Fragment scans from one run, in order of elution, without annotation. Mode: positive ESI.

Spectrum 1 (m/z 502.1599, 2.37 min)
143.1138 <26>
171.1133 <28>
187.0905 <28>
197.0827 <24>
206.1001 <25>
252.0965 <28>
257.0973 <28>
289.1294 <40>
291.0593 <24>
311.9324 <28>
317.1326 <24>
472.0239 <30>
499.0614 <26>
502.1601 <100>

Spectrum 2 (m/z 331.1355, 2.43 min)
104.0728 <7>
105.0372 <9>
142.8311 <7>
147.1082 <8>
149.0571 <39>
167.0629 <7>
169.0499 <7>
173.0773 <7>
185.0949 <9>
188.1418 <8>
228.1617 <7>
273.1914 <9>
313.1945 <8>
331.1365 <100>

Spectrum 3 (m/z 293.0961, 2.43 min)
107.0836 <52>
114.0541 <59>
129.0560 <52>
132.0598 <50>
142.0837 <58>
146.0781 <100>
147.1299 <58>
160.0600 <94>
160.1446 <56>
173.0747 <50>
184.0605 <51>
272.0753 <68>
275.2554 <60>
276.1853 <58>

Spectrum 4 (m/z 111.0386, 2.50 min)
79.0154 <87>
88.0196 <17>
90.9702 <22>
96.0097 <100>
97.0307 <100>
99.0160 <75>
102.0346 <65>
111.0423 <99>

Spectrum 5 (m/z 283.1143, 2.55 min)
99.0446 <68>
161.0665 <47>
163.1140 <58>
167.1090 <46>
197.1330 <42>
242.0108 <45>
251.0812 <100>
252.0839 <59>
258.0621 <53>
263.1228 <44>
267.1188 <46>
267.1820 <44>
268.0698 <41>
283.1153 <81>

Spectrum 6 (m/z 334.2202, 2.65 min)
104.0464 <44>
109.0622 <47>
135.0753 <43>
149.0552 <70>
171.1057 <41>
185.1354 <43>
207.1004 <45>
215.1259 <92>
219.1753 <41>
302.0826 <50>
316.1248 <49>
323.0832 <48>
332.1432 <44>
334.2216 <100>

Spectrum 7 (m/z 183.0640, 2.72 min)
95.0490 <13>
113.9606 <20>
123.0456 <30>
125.0584 <17>
131.9742 <15>
141.9605 <18>
150.0595 <19>
151.0449 <14>
155.0696 <24>
159.0470 <17>
159.9687 <35>
164.0777 <16>
165.0930 <16>
183.0672 <100>

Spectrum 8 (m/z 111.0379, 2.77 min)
87.0026 <46>
88.0312 <44>
96.0099 <46>
97.0290 <46>
99.0123 <100>
99.9587 <11>
102.0304 <48>
105.0158 <36>
108.0153 <36>

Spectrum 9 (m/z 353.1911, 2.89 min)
109.0301 <54>
133.0864 <68>
169.9789 <90>
198.0832 <56>
207.1160 <70>
231.0722 <55>
239.1034 <100>
244.1805 <63>
249.0443 <59>
249.1792 <81>
253.0318 <51>
310.9994 <66>
317.2390 <48>
336.1949 <59>

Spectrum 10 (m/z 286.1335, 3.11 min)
126.0652 <27>
169.0885 <19>
181.0841 <21>
207.1689 <21>
223.1336 <31>
233.1315 <20>
235.1605 <18>
251.1246 <20>
253.1440 <18>
257.0922 <20>
267.1235 <23>
267.1592 <19>
269.1360 <41>
286.1312 <100>

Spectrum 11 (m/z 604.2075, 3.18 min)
173.0627 <24>
181.0495 <20>
185.0570 <12>
205.0864 <34>
227.0583 <32>
245.0659 <44>
263.0808 <50>
263.1328 <13>
323.1262 <16>
401.1575 <16>
415.1657 <100>
416.1658 <27>
416.2171 <15>
604.2064 <49>

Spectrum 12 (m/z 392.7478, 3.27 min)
87.0487 <57>
89.0584 <80>
102.0686 <52>
123.0502 <55>
133.0862 <100>
133.1094 <44>
142.0907 <46>
164.1083 <44>
177.1112 <96>
199.1287 <48>
221.1359 <62>
327.2126 <44>
363.2237 <45>
391.2226 <71>

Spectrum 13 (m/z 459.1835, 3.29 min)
123.0458 <23>
152.0557 <24>
226.1160 <28>
246.0697 <22>
269.0897 <24>
359.1208 <21>
365.1964 <22>
407.2609 <22>
408.0597 <22>
425.2076 <24>
441.1807 <25>
448.2445 <23>
457.2208 <24>
459.1870 <100>

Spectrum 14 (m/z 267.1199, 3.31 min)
119.0825 <80>
139.0901 <93>
151.1109 <75>
155.9137 <85>
161.0943 <88>
176.9720 <90>
177.1704 <25>
205.0826 <100>
205.1623 <83>
209.1249 <47>
221.1042 <82>
233.0436 <67>
249.1446 <62>
265.0806 <75>

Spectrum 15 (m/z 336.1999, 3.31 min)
81.0695 <34>
130.0923 <43>
163.1090 <34>
173.0758 <45>
191.1063 <34>
200.1983 <31>
217.1170 <36>
229.0309 <48>
239.0204 <31>
245.1426 <34>
263.1487 <46>
284.1538 <39>
301.1618 <100>
334.1640 <35>

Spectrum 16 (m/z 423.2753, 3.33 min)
89.0592 <55>
133.0867 <89>
161.0591 <44>
166.0882 <41>
177.1129 <72>
181.0469 <42>
221.1338 <68>
235.0937 <50>
294.1575 <43>
295.2120 <49>
406.2515 <100>
406.7502 <99>
414.7584 <75>
417.2441 <53>

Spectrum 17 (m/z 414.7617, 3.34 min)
89.0568 <87>
101.0590 <56>
133.0844 <100>
135.0754 <53>
167.0673 <81>
205.1170 <60>
219.1195 <56>
243.1488 <65>
297.1073 <53>
306.0901 <50>
377.2682 <77>
386.1748 <51>
404.7258 <50>
406.2494 <51>

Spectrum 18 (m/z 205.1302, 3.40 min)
105.0342 <8>
107.0835 <7>
119.0478 <6>
161.0438 <7>
162.1026 <7>
178.1191 <8>
179.1233 <6>
180.9986 <4>
181.9600 <7>
182.0699 <9>
194.0886 <6>
195.0508 <7>
197.9824 <7>
205.1277 <100>

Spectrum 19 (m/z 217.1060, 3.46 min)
93.0679 <35>
95.0866 <47>
105.0322 <34>
109.0385 <83>
179.1900 <15>
193.0378 <29>
198.1449 <37>
199.9961 <49>
201.0743 <46>
201.1081 <39>
207.1033 <45>
217.1083 <100>

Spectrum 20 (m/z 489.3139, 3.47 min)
87.0450 <41>
133.0862 <100>
167.0758 <42>
177.1112 <57>
213.1401 <40>
221.1380 <73>
239.1527 <41>
276.1499 <48>
295.6853 <46>
397.1786 <41>
414.7451 <41>
472.2794 <73>
480.8026 <42>
481.3113 <94>

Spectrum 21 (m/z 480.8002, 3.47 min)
89.0581 <89>
131.0680 <57>
133.0862 <100>
144.0811 <54>
161.1033 <77>
177.1155 <98>
178.1138 <54>
199.1188 <80>
222.1401 <62>
243.1537 <81>
252.1630 <67>
265.1686 <61>
310.0957 <55>
350.8139 <66>

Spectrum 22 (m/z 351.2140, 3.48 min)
111.0425 <28>
175.1153 <19>
179.1979 <19>
184.0766 <19>
195.1287 <21>
250.1122 <19>
278.1057 <19>
287.1051 <19>
315.1677 <22>
332.2229 <22>
333.2067 <33>
335.1680 <22>
349.1404 <17>
351.2135 <100>

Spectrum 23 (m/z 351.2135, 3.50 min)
103.0714 <28>
133.0911 <30>
135.0407 <28>
144.9893 <26>
148.0525 <29>
209.1194 <26>
215.1328 <26>
235.0985 <42>
237.1036 <33>
277.0935 <26>
293.1356 <40>
299.2011 <26>
328.1123 <25>
351.2124 <100>

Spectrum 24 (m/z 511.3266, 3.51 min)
89.0588 <85>
124.0788 <60>
133.0862 <100>
175.0391 <51>
177.1091 <60>
207.0662 <58>
221.1404 <53>
232.1262 <93>
243.1444 <62>
294.6864 <90>
502.8156 <83>
503.3120 <99>
505.7925 <64>
509.2644 <63>

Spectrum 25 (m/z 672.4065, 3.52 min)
90.0624 <50>
95.0460 <54>
151.0965 <62>
166.0881 <51>
203.0694 <100>
240.1469 <48>
296.1453 <59>
301.1507 <49>
326.1278 <50>
359.1589 <55>
655.3852 <68>
663.8956 <78>
664.3472 <52>
664.3966 <52>

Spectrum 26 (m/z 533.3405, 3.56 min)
89.0596 <57>
90.0642 <47>
103.0349 <48>
111.0696 <45>
133.0848 <78>
196.1240 <44>
223.0683 <49>
273.6941 <48>
478.2944 <42>
487.2967 <42>
512.2664 <45>
517.3231 <48>
524.8191 <100>
533.3350 <95>

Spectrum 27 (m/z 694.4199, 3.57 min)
86.0075 <41>
133.0870 <44>
141.0641 <45>
305.1688 <41>
316.1988 <41>
337.2819 <41>
378.2154 <45>
516.2877 <48>
547.7900 <43>
685.9135 <62>
686.4023 <93>
686.4417 <40>
686.9017 <43>
688.4001 <100>

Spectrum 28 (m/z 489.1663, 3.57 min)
134.0905 <24>
139.0456 <29>
151.0743 <29>
231.1387 <29>
251.0876 <24>
266.1725 <32>
269.1353 <24>
273.0729 <29>
276.1828 <26>
285.2385 <30>
444.1461 <26>
472.2444 <34>
474.6624 <27>
489.1655 <100>

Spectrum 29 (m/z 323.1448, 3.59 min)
123.0435 <50>
133.0995 <41>
157.0900 <45>
175.0730 <50>
175.1125 <54>
181.0467 <48>
191.0678 <31>
194.9397 <40>
202.1523 <45>
229.1485 <32>
298.1976 <42>
307.1758 <47>
312.6596 <46>
323.1484 <100>

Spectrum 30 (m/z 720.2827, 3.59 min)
87.0412 <23>
133.0840 <24>
181.0492 <100>
253.1265 <23>
281.8876 <28>
313.0899 <30>
349.0583 <24>
369.1410 <23>
638.2203 <25>
655.2497 <24>
673.2452 <42>
708.4200 <23>
708.9348 <28>
716.2054 <27>

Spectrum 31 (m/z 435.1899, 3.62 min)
107.0497 <53>
124.1597 <32>
133.1025 <29>
149.0992 <29>
157.0850 <29>
167.0371 <30>
209.0904 <32>
217.1242 <29>
247.0905 <28>
392.6865 <29>
417.1808 <33>
420.1997 <36>
433.2234 <35>
435.1924 <100>

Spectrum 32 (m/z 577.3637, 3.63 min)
89.0591 <93>
102.0686 <100>
133.0843 <85>
166.0853 <48>
177.1127 <67>
177.1440 <61>
210.1237 <64>
295.0615 <50>
295.6766 <49>
318.2240 <66>
568.8485 <74>
569.8950 <48>
575.1891 <53>
577.3630 <69>

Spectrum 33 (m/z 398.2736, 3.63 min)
103.0709 <46>
109.1007 <28>
113.0604 <31>
128.0416 <32>
132.0678 <36>
145.0873 <37>
147.1033 <51>
190.9909 <28>
209.1479 <29>
230.1122 <30>
251.0939 <30>
251.1695 <29>
320.2735 <29>
398.2721 <100>

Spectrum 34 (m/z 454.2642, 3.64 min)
87.0412 <55>
140.0648 <59>
168.0587 <64>
261.1274 <58>
279.2803 <57>
287.0678 <69>
297.1104 <78>
301.1434 <64>
301.1779 <61>
305.1539 <100>
345.7496 <63>
411.1696 <59>
419.2548 <72>
442.1165 <69>

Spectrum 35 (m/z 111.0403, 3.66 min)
79.0171 <50>
92.9854 <34>
96.0096 <60>
99.0101 <100>
105.0159 <41>

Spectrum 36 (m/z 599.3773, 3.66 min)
133.0844 <100>
177.1086 <67>
221.1367 <54>
243.1472 <39>
265.1633 <63>
388.4241 <42>
536.3398 <40>
562.5490 <42>
582.8542 <48>
590.6581 <39>
590.8644 <94>
591.3744 <58>
597.3515 <70>
599.3773 <89>

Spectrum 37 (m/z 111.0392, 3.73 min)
79.0172 <77>
87.0034 <73>
96.0077 <100>
97.0252 <72>
97.0428 <21>
99.0109 <91>
108.0175 <95>
111.0404 <67>

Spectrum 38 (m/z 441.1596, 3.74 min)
85.1029 <22>
103.0794 <21>
107.0836 <31>
124.0797 <22>
177.1044 <19>
323.2083 <19>
333.1076 <20>
375.0752 <22>
383.1259 <19>
408.2768 <20>
421.2684 <25>
435.9356 <19>
439.2393 <36>
441.1622 <100>

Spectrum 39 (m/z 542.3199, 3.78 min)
149.0919 <50>
175.0705 <47>
181.1217 <46>
193.1233 <50>
194.9565 <46>
205.1681 <46>
261.1400 <86>
339.9890 <49>
345.3137 <55>
375.2059 <54>
404.6695 <54>
521.5363 <55>
526.2816 <51>
542.3146 <100>

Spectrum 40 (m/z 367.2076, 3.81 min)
93.0659 <37>
115.1116 <53>
117.0922 <47>
133.0819 <43>
167.1066 <39>
181.0457 <48>
210.1181 <52>
221.1103 <43>
223.0744 <42>
227.0887 <38>
331.1864 <44>
351.6932 <49>
365.1864 <73>
367.2105 <100>

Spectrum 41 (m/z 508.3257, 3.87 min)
124.0823 <37>
133.0865 <78>
142.0837 <37>
166.0855 <75>
175.1022 <35>
177.1100 <46>
200.1283 <42>
210.1210 <41>
221.1389 <43>
232.1252 <54>
233.7880 <33>
248.1543 <36>
353.1712 <34>
502.6525 <100>

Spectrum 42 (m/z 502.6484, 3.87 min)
89.0584 <96>
102.0667 <53>
115.0797 <69>
133.0840 <100>
135.0869 <56>
135.1031 <54>
167.1067 <58>
234.2441 <54>
283.1744 <51>
348.1532 <61>
360.2205 <54>
447.2438 <51>
467.2642 <55>
483.2859 <55>

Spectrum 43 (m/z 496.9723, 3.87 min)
89.0586 <100>
111.0740 <46>
124.0804 <42>
129.0560 <43>
133.0836 <96>
168.1050 <47>
190.1185 <75>
199.1228 <49>
204.1047 <46>
213.0822 <43>
243.1753 <41>
267.7969 <43>
287.6815 <45>
350.1776 <42>

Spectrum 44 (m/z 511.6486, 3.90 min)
102.0728 <55>
133.0848 <93>
155.0958 <55>
156.0728 <39>
168.1130 <40>
177.1110 <100>
186.1132 <48>
188.0983 <39>
191.0708 <38>
193.0958 <39>
215.1300 <41>
382.2666 <37>
481.5611 <45>
497.2096 <43>

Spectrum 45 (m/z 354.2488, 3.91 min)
95.0478 <32>
103.0735 <45>
115.0775 <26>
139.0738 <26>
191.1323 <45>
192.1384 <22>
201.1193 <23>
218.0320 <23>
245.0730 <23>
246.0886 <25>
303.1304 <23>
310.0677 <22>
319.1611 <27>
354.2466 <100>

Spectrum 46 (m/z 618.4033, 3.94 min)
134.0891 <22>
173.0562 <21>
231.0268 <24>
267.1691 <20>
277.8967 <19>
283.1808 <22>
329.0670 <19>
405.1934 <21>
421.1170 <19>
426.0717 <27>
503.6017 <25>
556.0891 <19>
565.2584 <19>
618.3983 <100>

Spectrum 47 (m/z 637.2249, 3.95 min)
146.0996 <65>
183.1068 <57>
194.1397 <51>
201.1304 <54>
275.1760 <54>
375.1134 <52>
410.1343 <67>
440.2333 <58>
455.3473 <48>
518.2499 <50>
551.3551 <57>
589.2045 <54>
635.3589 <78>
637.2234 <100>

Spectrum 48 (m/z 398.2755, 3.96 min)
103.0739 <32>
127.0740 <17>
130.0538 <15>
146.1021 <15>
147.1006 <17>
153.0993 <15>
160.1144 <16>
170.8042 <20>
263.2424 <20>
289.1770 <14>
325.3921 <17>
337.1653 <15>
374.1056 <15>
398.2731 <100>

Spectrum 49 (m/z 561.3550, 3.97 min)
89.0602 <85>
133.0882 <85>
135.1007 <100>
142.0884 <58>
146.0925 <58>
157.0951 <56>
159.1223 <58>
173.1112 <57>
177.1124 <79>
221.1392 <68>
279.8389 <58>
308.1140 <59>
317.0551 <70>
559.3204 <63>

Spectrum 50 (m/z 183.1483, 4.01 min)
76.0987 <73>
119.9670 <50>
123.0766 <41>
125.0406 <53>
125.9849 <45>
141.9630 <44>
152.8804 <44>
155.1031 <46>
156.1371 <100>
157.1380 <45>
159.9659 <44>
162.0090 <47>
177.9784 <39>
183.1510 <67>

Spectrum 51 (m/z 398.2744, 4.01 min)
99.0426 <52>
102.9643 <52>
103.0720 <62>
117.0908 <51>
137.0695 <58>
147.0984 <51>
158.1082 <48>
173.0954 <50>
207.1031 <54>
233.0709 <61>
299.0668 <71>
305.1584 <55>
311.2294 <51>
398.2715 <100>

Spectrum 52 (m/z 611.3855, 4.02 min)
89.0581 <100>
102.0654 <39>
124.0799 <42>
133.0853 <96>
145.8090 <40>
146.0923 <40>
199.1244 <41>
221.1369 <77>
238.1637 <40>
243.1534 <45>
295.6898 <44>
369.8687 <41>
379.0973 <44>
609.3193 <61>

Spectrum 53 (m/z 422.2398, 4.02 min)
101.0569 <45>
123.0788 <44>
125.0940 <100>
135.0752 <57>
170.0748 <54>
179.1446 <44>
207.0631 <44>
252.8483 <49>
254.1460 <60>
370.2855 <48>
384.2275 <45>
387.2000 <73>
420.2342 <44>
420.2987 <43>

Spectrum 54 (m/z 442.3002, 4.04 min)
103.0747 <27>
129.0943 <9>
133.0879 <9>
139.0339 <9>
147.0978 <23>
158.0983 <8>
179.0648 <9>
183.1123 <9>
191.1289 <10>
211.1335 <9>
247.0468 <8>
385.2493 <9>
410.1184 <8>
442.2993 <100>

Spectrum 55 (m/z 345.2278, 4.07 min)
95.0866 <47>
125.0985 <43>
153.0870 <40>
187.1342 <37>
209.1165 <39>
247.1718 <39>
262.1147 <38>
289.0688 <38>
307.1551 <34>
309.2011 <100>
310.2111 <52>
327.1816 <35>
328.2238 <35>
345.2288 <33>

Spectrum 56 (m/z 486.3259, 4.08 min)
89.0559 <28>
103.0754 <50>
133.0872 <38>
147.1029 <23>
166.0922 <32>
175.0891 <18>
189.0974 <17>
205.0970 <17>
235.1254 <17>
249.1574 <22>
306.1492 <17>
349.1284 <18>
454.8134 <20>
486.3261 <100>

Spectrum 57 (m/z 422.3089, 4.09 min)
91.0176 <54>
110.0705 <52>
133.0682 <65>
155.1131 <64>
156.1026 <55>
167.0758 <69>
169.0861 <54>
194.9871 <60>
229.1396 <99>
237.0638 <55>
247.1282 <60>
269.1732 <76>
277.2142 <55>
351.2498 <100>

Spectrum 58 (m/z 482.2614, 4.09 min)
124.0779 <50>
133.0855 <71>
177.1112 <57>
187.0827 <46>
201.1083 <100>
205.1284 <49>
217.1074 <60>
249.1295 <46>
419.1901 <49>
427.2507 <68>
443.1165 <46>
447.2278 <90>
464.2396 <51>
482.2567 <75>

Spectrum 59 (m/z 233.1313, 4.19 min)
105.0660 <29>
111.0467 <30>
129.9564 <27>
151.1111 <29>
155.0909 <18>
161.0768 <27>
189.0947 <36>
192.0861 <28>
203.0818 <31>
205.0970 <27>
215.1970 <28>
217.1039 <22>
218.1084 <56>
233.1285 <100>

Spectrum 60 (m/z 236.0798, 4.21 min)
85.0625 <9>
100.9890 <12>
124.0446 <15>
145.0163 <13>
155.0646 <12>
156.0975 <12>
159.0696 <11>
163.0329 <7>
163.1014 <11>
189.1028 <10>
218.1024 <11>
219.1015 <11>
229.0701 <9>
236.0795 <100>

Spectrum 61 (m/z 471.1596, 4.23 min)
102.0667 <45>
163.0735 <33>
164.1134 <34>
167.1040 <42>
199.1226 <48>
261.0697 <44>
265.1659 <49>
299.0497 <40>
382.1458 <37>
390.4641 <34>
437.2605 <34>
451.2758 <35>
469.2616 <36>
471.1601 <100>

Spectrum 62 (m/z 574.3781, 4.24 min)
99.0427 <68>
102.0696 <69>
103.0430 <65>
124.0800 <64>
133.0860 <67>
137.0626 <59>
145.0993 <61>
167.1091 <66>
177.1137 <59>
265.1681 <87>
311.1467 <100>
350.1736 <61>
568.3492 <61>
574.3758 <63>

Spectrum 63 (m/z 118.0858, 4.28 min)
75.7697 <13>
118.0873 <100>

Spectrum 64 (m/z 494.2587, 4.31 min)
121.1021 <35>
123.0481 <35>
155.0679 <55>
189.1199 <31>
191.1065 <33>
212.0590 <37>
219.1283 <32>
227.1247 <35>
274.1813 <33>
353.8626 <30>
433.1178 <33>
441.2479 <40>
477.2408 <100>
491.2599 <54>

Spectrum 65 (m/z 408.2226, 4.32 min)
101.0609 <77>
111.0441 <86>
127.1300 <51>
157.0878 <50>
168.0716 <50>
180.0798 <50>
201.0714 <64>
201.1094 <62>
217.1025 <81>
244.1526 <54>
263.1471 <57>
266.1337 <56>
316.1707 <52>
391.1899 <100>

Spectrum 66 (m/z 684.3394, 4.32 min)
95.0808 <37>
124.0778 <37>
133.0890 <100>
135.0430 <37>
146.0996 <37>
155.0957 <40>
177.1124 <46>
199.1231 <60>
244.1558 <41>
261.1564 <36>
287.1724 <47>
397.1151 <39>
422.7506 <37>
649.2885 <51>

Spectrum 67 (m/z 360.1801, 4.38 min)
93.0680 <36>
133.1096 <47>
163.0761 <100>
164.0678 <36>
167.0674 <66>
185.1356 <34>
223.1667 <40>
226.1404 <36>
239.0086 <52>
292.1361 <49>
297.2344 <40>
308.1702 <34>
323.2123 <40>
343.2119 <35>

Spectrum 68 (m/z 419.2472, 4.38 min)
90.0530 <43>
111.0468 <41>
148.0454 <40>
163.0763 <40>
181.0551 <38>
193.1209 <39>
213.1132 <52>
289.1774 <43>
309.1674 <42>
347.2267 <46>
387.1877 <40>
400.2554 <43>
417.1539 <45>
417.2310 <100>

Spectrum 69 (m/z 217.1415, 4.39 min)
98.1052 <20>
125.0975 <100>
125.1541 <30>
177.9785 <26>
179.1766 <15>
189.1138 <27>
191.0955 <27>
200.0776 <30>
201.1137 <25>
201.1529 <29>

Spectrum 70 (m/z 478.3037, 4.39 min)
109.0696 <47>
146.0877 <50>
157.0842 <48>
189.1192 <64>
215.1474 <49>
217.1054 <65>
280.1949 <69>
301.1712 <53>
309.1862 <46>
325.0838 <48>
335.1809 <46>
353.1337 <47>
425.2581 <50>
478.3034 <100>

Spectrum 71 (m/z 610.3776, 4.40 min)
102.0679 <60>
146.0911 <100>
155.1007 <60>
177.1081 <93>
221.1357 <54>
265.1668 <57>
276.1499 <59>
337.4099 <61>
346.7635 <57>
450.2715 <54>
544.6265 <54>
544.8956 <54>
588.5248 <55>
607.3242 <58>

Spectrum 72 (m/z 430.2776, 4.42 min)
97.0985 <29>
101.0549 <29>
125.0562 <30>
178.0977 <28>
189.1088 <42>
209.1536 <30>
227.0945 <36>
227.1270 <48>
245.1404 <100>
275.0013 <30>
354.0679 <29>
397.2233 <36>
413.2628 <38>
415.2285 <30>

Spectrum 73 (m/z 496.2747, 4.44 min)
111.0437 <51>
155.0697 <31>
157.0834 <51>
173.0806 <30>
201.1117 <27>
217.1070 <99>
261.1345 <43>
263.1477 <100>
264.1516 <38>
391.1959 <30>
417.2158 <47>
418.2097 <30>
433.2057 <52>
479.2545 <88>

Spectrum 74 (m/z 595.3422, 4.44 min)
115.0498 <52>
145.1042 <53>
157.0877 <68>
165.0546 <53>
176.1164 <57>
199.1283 <54>
220.9655 <53>
221.1384 <57>
283.0104 <50>
344.1328 <54>
364.2324 <52>
385.1285 <64>
578.3550 <54>
593.3178 <100>

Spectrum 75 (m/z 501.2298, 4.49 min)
87.0395 <46>
103.0734 <45>
123.1099 <52>
133.0855 <100>
157.1251 <48>
199.1318 <51>
210.1181 <49>
227.1287 <45>
236.1160 <59>
245.1354 <45>
263.1522 <58>
301.8479 <59>
416.2283 <48>
501.2279 <96>

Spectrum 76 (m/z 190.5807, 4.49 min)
101.0410 <36>
107.0531 <62>
109.9663 <5>
129.0605 <34>
131.9515 <51>
147.0890 <50>
158.0784 <40>
170.0672 <48>
171.9520 <24>
179.0730 <100>
188.0725 <34>

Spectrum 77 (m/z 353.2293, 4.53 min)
109.0634 <36>
114.0923 <38>
155.1181 <39>
175.0812 <38>
177.1654 <45>
194.1165 <38>
245.1572 <36>
301.1886 <40>
308.1944 <39>
314.1946 <39>
337.0232 <45>
351.2076 <45>
351.2536 <41>
353.2267 <100>

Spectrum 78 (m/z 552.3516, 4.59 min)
80.0525 <72>
89.0577 <93>
102.0680 <69>
124.0778 <85>
133.0857 <94>
151.9822 <48>
155.0989 <44>
168.1033 <47>
177.1131 <100>
199.1283 <82>
296.0015 <43>
428.2537 <45>
549.3773 <48>
552.3589 <58>

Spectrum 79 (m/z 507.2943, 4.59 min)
90.0605 <36>
109.1007 <32>
124.0756 <36>
133.0870 <100>
149.1502 <39>
209.1164 <35>
252.1599 <33>
265.1649 <36>
266.1337 <33>
273.1618 <32>
381.2061 <33>
420.2530 <33>
471.2456 <33>
488.2892 <32>

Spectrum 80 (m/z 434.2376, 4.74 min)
121.0996 <44>
129.0492 <50>
185.1111 <55>
200.1311 <44>
217.1641 <47>
227.1248 <75>
238.0811 <42>
262.2061 <94>
271.1908 <53>
319.1874 <100>
345.2475 <44>
365.2747 <68>
367.0911 <54>
417.2144 <65>

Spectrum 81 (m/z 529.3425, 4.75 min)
87.0450 <33>
89.0577 <100>
102.0687 <46>
117.0930 <31>
124.0783 <36>
133.0856 <52>
183.1016 <32>
195.1288 <38>
199.1255 <32>
261.1052 <36>
273.1849 <35>
339.1871 <37>
351.6933 <35>
465.2939 <32>

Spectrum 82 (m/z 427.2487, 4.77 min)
97.0585 <46>
119.0848 <45>
143.1068 <100>
151.0695 <59>
175.1153 <52>
183.1204 <47>
229.0522 <46>
265.1585 <45>
297.1689 <52>
349.0884 <46>
375.2138 <47>
387.2068 <46>
395.2793 <59>
399.2553 <54>

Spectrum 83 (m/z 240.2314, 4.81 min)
97.0664 <43>
99.0803 <32>
109.0966 <33>
125.0941 <40>
127.0786 <26>
133.0843 <32>
137.0976 <26>
163.0736 <37>
167.1067 <44>
183.1824 <44>
186.0671 <44>
203.1459 <38>
209.1280 <38>
240.2317 <100>

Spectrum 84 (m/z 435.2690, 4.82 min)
104.0667 <43>
116.0713 <55>
143.0831 <54>
149.1042 <42>
187.0718 <48>
203.1232 <43>
227.1338 <47>
245.1312 <46>
335.1739 <55>
397.1590 <43>
399.2342 <49>
399.2853 <44>
415.2434 <49>
435.2710 <100>

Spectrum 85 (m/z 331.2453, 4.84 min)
97.0987 <41>
107.0836 <33>
109.1009 <29>
123.0790 <31>
125.0986 <28>
143.1069 <29>
149.0607 <100>
171.1051 <48>
189.1119 <48>
216.9767 <27>
255.1933 <31>
273.0076 <37>
295.1814 <27>
303.1839 <33>

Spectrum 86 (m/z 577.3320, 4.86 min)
167.1104 <49>
174.0804 <58>
177.1086 <67>
188.1037 <50>
199.1368 <45>
221.1386 <48>
226.9660 <45>
307.1483 <58>
342.0966 <50>
343.1877 <48>
386.2296 <63>
445.2491 <79>
539.2631 <45>
577.3295 <100>

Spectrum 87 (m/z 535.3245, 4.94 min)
100.0523 <57>
123.0768 <42>
124.0823 <50>
137.0650 <52>
140.0696 <44>
167.1093 <45>
193.1207 <50>
249.1512 <57>
265.1715 <45>
483.3295 <46>
518.2957 <43>
533.2818 <54>
533.3111 <59>
535.3197 <100>

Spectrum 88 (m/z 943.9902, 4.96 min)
181.0522 <58>
261.1372 <43>
280.2647 <47>
312.2628 <56>
335.1643 <46>
371.1470 <48>
433.2005 <68>
520.3477 <48>
547.2787 <46>
572.1614 <53>
583.8514 <48>
647.3331 <60>
693.3658 <50>
943.9780 <100>

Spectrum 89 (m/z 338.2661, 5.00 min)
91.0650 <42>
125.0318 <24>
156.1050 <35>
167.0783 <35>
171.1421 <23>
187.1832 <30>
222.2289 <31>
272.7019 <35>
280.1316 <34>
285.2084 <23>
295.1469 <23>
308.1593 <33>
336.2168 <55>
338.2700 <100>

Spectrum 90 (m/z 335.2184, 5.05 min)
111.0425 <73>
150.0572 <51>
173.1149 <71>
181.0977 <55>
215.1386 <66>
225.0980 <57>
236.1281 <64>
245.0606 <64>
250.2474 <59>
311.6906 <51>
316.1743 <53>
317.2002 <100>
317.2462 <52>
335.2227 <62>

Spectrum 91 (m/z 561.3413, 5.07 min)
127.1278 <29>
133.0842 <27>
163.0405 <35>
171.1050 <55>
201.1644 <31>
282.0013 <28>
308.1314 <29>
347.1855 <33>
347.2115 <30>
385.1557 <29>
472.3310 <32>
541.3421 <28>
559.3312 <32>
561.3488 <100>

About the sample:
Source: Homo sapiens
Acquired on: maXis
Treatment: personal products resumed
Material: skin swab, Face
Method: C18 positive ESI, maXis Q-TOF
Time: week 9
Clinical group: healthy
Dataset: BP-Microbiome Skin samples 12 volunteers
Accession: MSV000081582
